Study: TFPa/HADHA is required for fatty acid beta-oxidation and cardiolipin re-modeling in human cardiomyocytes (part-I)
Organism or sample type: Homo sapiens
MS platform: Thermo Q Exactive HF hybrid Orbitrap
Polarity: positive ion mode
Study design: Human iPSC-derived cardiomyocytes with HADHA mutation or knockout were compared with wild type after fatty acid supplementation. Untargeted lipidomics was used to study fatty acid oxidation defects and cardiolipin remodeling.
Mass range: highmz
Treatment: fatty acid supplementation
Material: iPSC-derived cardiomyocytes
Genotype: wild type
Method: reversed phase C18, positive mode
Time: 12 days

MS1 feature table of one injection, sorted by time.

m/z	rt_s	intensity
1661.092	313	1.1e5
1778.151	313	1.0e5
1560.637	313	8.9e4
1721.146	313	7.6e4
1549.620	313	6.9e4
1958.916	313	6.3e4
1934.902	313	5.9e4
1489.173	313	3.3e5
1643.164	313	3.2e5
1498.163	313	2.9e5
1626.174	313	1.7e5
1450.171	314	3.9e5
1700.173	314	1.1e5
1648.210	314	1.0e5
1616.107	314	2.8e5
1483.087	314	2.6e5
1474.572	314	2.2e5
1635.073	314	2.0e5
1614.209	314	1.8e5
1512.059	314	1.2e5
1517.613	314	1.0e5
1498.620	314	9.3e4
1907.883	314	4.2e4
1443.098	315	3.2e5
1836.332	315	2.4e5
1868.359	315	1.6e5
1880.374	315	1.0e5
1513.065	315	1.8e5
1506.098	316	2.8e5
1832.791	316	2.8e5
1645.198	316	2.5e5
1398.027	316	2.3e5
1531.082	316	2.3e5
1835.821	316	2.2e5
1470.540	316	1.7e5
1825.339	316	1.7e5
1486.998	316	1.5e5
1856.337	316	1.1e5
1505.113	316	3.0e5
1586.070	316	1.7e5
